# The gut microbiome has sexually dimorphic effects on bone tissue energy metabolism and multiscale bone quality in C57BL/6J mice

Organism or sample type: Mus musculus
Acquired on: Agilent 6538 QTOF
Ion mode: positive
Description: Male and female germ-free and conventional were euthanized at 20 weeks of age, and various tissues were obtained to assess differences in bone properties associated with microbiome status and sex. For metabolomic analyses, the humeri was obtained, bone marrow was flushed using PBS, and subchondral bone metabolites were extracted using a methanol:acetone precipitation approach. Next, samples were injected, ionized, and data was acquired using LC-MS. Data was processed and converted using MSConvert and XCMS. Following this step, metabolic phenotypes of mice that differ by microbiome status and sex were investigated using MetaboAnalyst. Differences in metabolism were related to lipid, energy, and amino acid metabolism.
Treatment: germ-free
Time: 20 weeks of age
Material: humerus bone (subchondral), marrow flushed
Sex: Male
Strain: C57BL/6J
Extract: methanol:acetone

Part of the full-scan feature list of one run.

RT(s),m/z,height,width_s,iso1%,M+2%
231,266.068,2.4e4,22,-,-
231,200.064,8.7e3,12,-,-
232,629.305,1.7e5,10,28,13
232,613.337,1.2e5,11,29,8
232,112.046,3.9e4,45,-,-
232,162.109,3.3e4,16,-,-
233,206.170,2.7e4,12,-,-
233,162.123,2.0e4,48,-,-
233,122.923,1.0e4,16,-,-
235,232.891,1.5e4,19,-,-
235,248.866,1.1e4,16,-,-
236,250.196,6.1e4,11,13,-
236,192.121,1.8e4,19,-,-
236,272.178,1.2e4,11,-,-
236,242.922,7.8e3,15,-,-
238,626.324,1.2e4,12,82,-
239,669.302,8.1e3,10,-,-
240,192.010,5.9e4,7,-,-
240,176.035,4.6e4,11,-,-
240,316.206,1.9e4,14,-,-
240,618.343,1.8e4,12,75,-
240,207.987,1.8e4,7,-,-
240,610.352,1.1e4,11,80,-
240,626.333,9.2e3,10,104,-
244,132.075,2.0e5,15,6,-
244,136.045,2.7e4,15,-,-
244,339.009,9.6e3,7,-,-
244,323.033,8.3e3,14,-,-
246,170.028,2.8e4,10,-,-
246,154.056,2.7e4,12,-,-
246,294.221,1.2e4,15,-,-
246,390.912,8.9e3,11,-,-
247,169.983,1.6e5,23,4,5
247,185.958,9.6e4,29,-,-
247,657.363,7.7e4,10,32,-
247,148.000,6.0e4,10,-,-
247,126.019,4.3e4,10,-,-
247,332.953,4.3e4,11,-,-
247,316.980,3.6e4,10,-,-
247,479.950,2.6e4,8,-,-
247,463.970,2.0e4,10,-,-
247,340.176,1.9e4,10,38,-
247,495.920,1.5e4,8,-,-
247,626.942,1.2e4,7,-,-
247,642.918,7.8e3,5,-,-
247,334.949,7.7e3,10,-,-
247,610.971,7.6e3,5,-,-
248,673.330,1.5e5,10,31,15
250,187.955,1.2e4,29,-,-
250,104.257,8.8e3,14,-,-
251,640.354,1.3e4,11,80,-
253,648.343,1.3e4,11,44,-
253,713.326,1.1e4,10,-,-
253,288.174,9.4e3,16,-,-
259,103.952,8.3e4,56,-,-
259,105.951,4.3e4,49,-,-
261,348.923,2.2e4,26,-,-
262,701.385,3.3e4,8,34,-
262,362.189,1.8e4,8,-,-
262,400.939,1.1e4,25,-,-
262,370.175,9.8e3,7,-,-
263,717.363,1.0e5,7,37,15
263,203.929,1.6e4,30,-,-
263,670.356,1.4e4,10,67,-
263,321.928,1.2e4,22,-,-
263,662.366,9.7e3,10,95,-
263,364.901,8.2e3,14,-,-
265,201.928,8.4e4,27,-,-
266,102.127,3.8e5,27,7,-
266,757.353,9.0e3,8,-,-
266,416.910,7.6e3,15,-,-
268,337.902,1.2e4,18,-,-
269,122.923,2.3e4,11,-,-
269,258.896,9.5e3,8,-,-
269,242.922,9.0e3,10,-,-
269,274.870,7.9e3,10,-,-
272,167.152,2.5e4,37,-,-
273,104.151,2.5e5,10,-,-
273,250.196,9.9e4,5,-,-
273,162.109,6.6e4,7,-,-
273,104.190,5.0e4,7,-,-
273,207.987,4.8e4,11,-,-
273,206.170,3.6e4,5,-,-
273,106.112,1.2e4,19,-,-
273,200.064,1.1e4,8,-,-
273,692.369,1.1e4,10,-,-
273,354.977,1.0e4,10,-,-
273,105.150,8.0e3,10,-,-
274,192.010,9.6e4,14,-,-
274,361.038,2.1e4,5,-,-
274,222.164,1.9e4,7,-,-
274,139.121,1.6e4,34,-,-
274,316.206,1.3e4,5,-,-
274,339.009,1.1e4,15,-,-
274,134.016,8.2e3,26,-,-
276,132.075,8.2e5,19,5,-
276,176.039,6.6e4,22,-,-
276,294.221,4.4e4,7,-,-
276,114.065,3.7e4,18,-,-
276,345.061,3.6e4,8,-,-
276,188.065,2.9e4,7,-,-
276,329.087,2.7e4,7,-,-
276,176.062,2.1e4,11,-,-
276,307.108,1.7e4,16,-,-
276,160.132,1.0e4,7,-,-
276,133.100,1.0e4,12,-,-
276,146.056,9.0e3,7,-,-
276,115.048,9.0e3,16,-,-
276,323.077,8.8e3,14,-,-
276,492.056,8.3e3,5,-,-
277,761.388,6.5e4,8,35,16
277,310.218,6.1e4,7,-,-
277,348.176,5.7e4,7,17,-
277,288.174,5.5e4,5,-,-
277,266.193,5.3e4,7,-,-
277,304.147,2.8e4,7,-,-
277,338.247,1.8e4,5,-,-
277,400.174,1.3e4,7,-,-
277,392.688,8.1e3,5,-,-
277,118.063,7.5e3,18,-,-
278,120.078,3.8e5,19,10,-
278,332.198,1.1e5,7,17,-
278,176.159,7.6e4,7,-,-
278,392.199,5.9e4,7,-,-
278,166.083,2.8e4,8,-,-
278,745.408,2.0e4,8,36,-
278,384.203,1.6e4,10,-,-
278,104.055,1.1e4,16,-,-
278,242.012,1.1e4,5,-,-
278,210.048,1.1e4,10,-,-
278,226.022,8.5e3,7,-,-
280,354.244,3.3e4,8,17,-
280,436.224,1.5e4,11,-,-
280,267.107,1.0e4,7,-,-
280,420.247,7.3e3,19,-,-
284,192.121,7.3e4,15,-,-
284,776.548,7.3e3,7,-,-
285,170.028,9.1e4,18,6,-
285,285.124,2.4e4,8,-,-
285,748.516,1.8e4,8,52,-
285,301.049,7.7e3,15,-,-
287,154.056,1.2e5,10,5,-
287,136.045,9.7e4,10,-,-
287,724.516,1.3e4,10,-,-
287,752.547,7.6e3,14,-,-
288,792.543,5.8e4,10,50,21
288,790.527,2.1e4,10,46,-
288,814.527,1.8e4,10,50,-
288,788.514,1.3e4,11,-,-
288,750.535,9.2e3,14,-,-
288,830.505,7.7e3,10,-,-
289,103.053,7.0e4,19,-,-
289,764.510,3.3e4,8,49,-
289,768.544,1.8e4,10,47,-
289,208.112,9.8e3,16,-,-
289,203.135,8.1e3,10,-,-
289,121.063,7.6e3,15,-,-
291,136.074,1.2e5,19,9,-
291,376.187,5.8e4,11,17,-
291,123.042,5.4e4,12,-,-
291,165.050,4.9e4,12,-,-
291,119.048,2.8e4,12,-,-
291,376.221,2.1e4,10,-,-
291,182.080,2.0e4,20,-,-
291,107.045,2.0e4,18,-,-
291,147.041,1.7e4,11,-,-
291,226.043,1.6e4,10,-,-
291,131.046,1.1e4,8,-,-
291,786.494,1.1e4,10,45,-
291,453.164,9.1e3,40,-,-
291,740.517,7.6e3,10,-,-
291,392.165,7.4e3,15,-,-
291,105.043,7.3e3,15,-,-
292,789.433,2.8e4,10,39,-
292,414.202,2.7e4,8,20,-
292,387.277,2.7e4,12,-,-
292,805.411,2.4e4,8,-,-
292,133.028,1.1e4,10,-,-
293,406.214,4.3e4,8,41,-
293,229.149,3.7e4,26,-,-
293,365.100,2.9e4,33,-,-
293,172.130,2.7e4,8,-,-
293,148.055,1.2e4,5,-,-
293,585.369,7.4e3,8,-,-
293,744.545,7.3e3,8,-,-
295,100.109,9.8e4,41,9,-
295,398.270,1.6e4,10,-,-
295,317.153,1.2e4,11,-,-
296,137.106,1.3e4,139,-,-
296,174.143,1.1e4,11,-,-
296,360.998,1.1e4,12,-,-
298,365.293,6.3e4,8,22,-
298,192.020,2.4e4,15,-,-
298,485.351,1.9e4,11,36,-
298,130.048,1.8e4,14,-,-
298,192.155,1.1e4,30,-,-
298,442.295,1.1e4,11,-,-
298,521.331,9.9e3,7,-,-
298,173.199,9.7e3,8,-,-
298,376.970,8.3e3,12,-,-
298,405.017,7.3e3,10,-,-
299,214.003,4.0e4,15,-,-
299,229.976,1.9e4,15,-,-
299,128.140,1.0e4,16,-,-
300,102.053,3.6e4,15,-,-
303,180.002,2.0e4,12,-,-
303,120.063,8.6e3,10,-,-
304,124.086,1.4e6,93,8,-
304,164.028,3.7e4,12,-,-
304,357.209,2.2e4,12,-,-
306,138.101,1.0e5,99,10,-
306,122.068,2.3e4,12,-,-
306,152.115,1.3e4,94,-,-
307,428.227,4.3e4,8,39,-
307,833.464,2.6e4,8,41,-
307,849.434,1.1e4,8,42,-
307,144.045,8.3e3,11,-,-
310,150.012,2.4e4,15,-,-
310,165.985,1.2e4,12,-,-
311,112.895,1.2e4,33,-,-
311,166.133,8.1e3,22,-,-
314,836.533,1.8e4,19,54,-
314,154.021,1.3e4,14,-,-
315,116.069,9.2e4,15,7,-
315,160.031,4.0e4,14,-,-
317,138.052,2.0e4,14,-,-
317,154.025,1.4e4,14,-,-
317,176.007,1.1e4,15,-,-
317,530.279,9.2e3,10,-,-
319,194.112,1.9e4,15,17,-
319,812.533,7.4e3,26,55,-
321,450.237,4.1e4,7,48,-
321,877.485,1.5e4,7,48,-
323,458.228,8.5e3,8,65,-
325,159.117,9.0e3,18,-,-
327,207.010,2.0e4,18,-,-
329,158.114,9.4e4,18,-,-
330,191.038,6.0e4,23,9,-
330,283.160,8.7e3,11,-,-
332,144.099,1.2e5,18,8,-
332,130.048,3.0e4,23,-,-
332,177.024,1.0e4,14,-,-
332,166.079,7.4e3,18,-,-
333,100.956,1.4e4,16,-,-
333,464.308,1.0e4,11,-,-
333,177.019,1.0e4,25,-,-
336,156.039,3.4e4,20,-,-
336,438.289,2.4e4,10,24,-
336,385.267,1.2e4,11,29,-
336,921.512,9.7e3,8,52,-
336,480.239,8.3e3,8,60,-
337,526.290,1.2e5,8,29,12
337,257.141,3.6e4,12,11,-
337,472.255,3.4e4,8,50,-
337,548.272,2.4e4,7,33,-
338,118.086,6.0e5,16,-,-
338,140.066,6.8e4,16,7,-
338,119.086,3.6e4,18,11,-
338,502.284,2.0e4,14,32,-
338,570.247,9.5e3,12,35,-
342,482.314,3.7e4,12,32,-
342,480.300,2.0e4,10,28,-
342,504.297,1.1e4,11,-,-
344,478.290,1.1e4,14,-,-
347,454.290,2.3e4,12,25,-
348,909.534,1.3e4,15,59,-
348,627.526,1.1e4,16,51,-
351,494.264,3.2e4,8,54,-
351,502.253,8.7e3,7,58,-
352,449.146,9.8e3,16,-,-
352,166.128,7.6e3,30,-,-
352,471.122,7.4e3,12,-,-
353,878.557,2.3e4,8,56,-
355,192.097,8.1e3,14,-,-
356,473.140,3.5e4,18,22,-
356,495.123,1.0e4,16,-,-
357,451.160,4.0e4,20,19,-
357,854.560,2.1e4,11,51,-
357,790.566,1.8e4,8,-,-
359,834.589,1.8e5,7,49,21
359,832.571,8.4e4,7,45,-
359,856.574,3.6e4,8,50,24
359,852.538,2.0e4,8,58,-
359,506.353,7.6e3,14,-,-
360,830.555,1.2e5,8,49,-
362,806.556,6.8e5,7,49,24
362,828.542,1.2e5,7,53,-
362,810.591,7.0e4,8,44,20
362,804.542,5.4e4,8,51,-
362,478.320,2.7e4,15,30,-
362,792.582,1.4e4,8,62,109
362,844.515,1.4e4,7,54,-
362,886.502,1.2e4,8,59,61
362,385.165,8.7e3,8,-,-
362,431.746,8.5e3,5,-,-
363,782.559,1.9e5,10,47,-
364,784.574,6.8e4,8,41,-
364,516.277,3.9e4,8,17,-
364,768.583,1.6e4,7,54,55
364,778.526,1.1e4,8,-,-
364,524.265,9.4e3,5,-,-
366,786.592,7.4e4,8,48,-
367,780.546,4.2e4,8,51,-
368,758.560,1.9e5,7,45,-
368,760.572,1.7e5,7,44,13
370,732.542,4.0e4,10,44,-
370,756.540,2.3e4,7,42,-
370,744.582,1.9e4,5,-,-
370,746.596,1.9e4,8,-,-
370,754.523,1.1e4,7,-,-
370,730.529,7.3e3,7,-,-
371,734.557,6.0e4,7,44,11
372,706.534,1.7e4,7,50,-
372,113.068,1.2e4,41,-,-
372,720.580,7.9e3,7,-,-
375,220.064,1.5e4,30,-,-
377,538.293,3.5e4,7,51,-
377,159.073,1.0e4,41,-,-
377,135.923,9.9e3,102,-,-
382,120.907,7.6e3,102,-,-
383,102.951,7.7e3,120,-,-
385,126.961,1.1e4,25,-,-
390,560.300,3.0e4,8,51,-
391,133.928,1.9e4,131,-,-
394,210.013,1.1e4,19,-,-
396,813.673,7.5e3,8,52,-
397,100.956,4.4e4,161,-,-
401,126.961,1.2e4,15,-,-
402,703.569,3.5e4,7,42,16
402,582.319,1.9e4,7,63,-
402,725.546,1.3e4,8,-,-
405,124.963,2.5e4,135,-,-
408,131.927,2.6e4,119,-,-
408,111.943,1.1e4,60,-,-
413,480.338,1.2e4,5,-,-
415,590.319,1.1e5,10,34,12
416,568.330,3.3e5,11,32,-
416,570.346,3.8e4,12,24,15
416,604.326,1.8e4,8,47,-
416,606.286,1.5e4,11,33,16
416,240.095,1.3e4,14,-,-
416,184.070,1.3e4,16,-,-
416,311.628,9.5e3,10,40,-
416,137.962,7.6e3,177,-,-
417,524.361,1.9e5,10,28,6
417,546.344,7.3e4,7,24,-
417,544.330,7.1e4,12,30,-
417,566.317,1.6e4,11,38,-
419,522.348,9.8e4,8,30,-
420,542.319,2.7e4,11,-,-
420,510.352,9.3e3,5,-,-
420,543.316,8.9e3,10,-,-
421,496.331,5.4e5,7,27,5
421,518.318,1.8e5,7,26,-
421,104.104,9.6e4,14,6,-
421,520.331,8.6e4,10,28,-
421,312.027,3.2e4,11,-,-
421,534.291,1.9e4,7,-,-
421,314.027,1.3e4,10,-,-
421,239.234,8.0e3,5,-,-
423,267.642,1.9e4,7,30,-
423,596.257,8.7e3,5,-,-
424,494.319,1.6e4,7,35,-
427,468.303,9.1e3,8,-,-
428,626.342,1.1e4,7,65,-
430,482.353,3.0e4,7,-,-
430,175.118,9.4e3,49,-,-
431,126.965,1.1e4,30,-,-
431,220.100,8.1e3,29,-,-
432,118.907,9.3e3,104,-,-
434,133.924,1.4e4,12,-,-
434,126.961,1.1e4,19,-,-
436,114.955,7.4e3,143,-,-
439,648.352,9.2e3,5,64,-
449,111.943,8.2e3,67,-,-
453,126.961,8.0e3,42,-,-
456,130.084,8.0e3,46,-,-
458,188.914,1.7e4,110,-,-
458,156.074,1.0e4,56,-,-
464,214.915,1.3e4,89,-,-
466,110.067,4.5e4,40,11,-
468,230.884,9.5e3,121,-,-
469,241.125,1.3e4,46,16,-
470,109.073,1.7e4,52,-,-
473,483.927,7.3e3,7,67,-
490,101.948,6.2e4,854,-,-
495,110.067,2.8e4,40,-,-
500,109.940,8.5e4,266,-,-
503,113.961,1.4e4,222,-,-
510,122.961,8.1e4,275,-,-
513,110.071,2.1e4,12,-,-
518,112.954,9.6e3,185,-,-
555,104.104,4.3e4,11,7,-
555,280.084,8.8e3,14,-,-
556,258.107,1.5e4,10,17,-
556,280.090,1.1e4,12,-,-
558,118.919,1.4e4,451,-,-
578,100.953,1.4e4,8,-,-
584,100.956,1.5e4,105,-,-
623,100.953,1.1e4,19,-,-
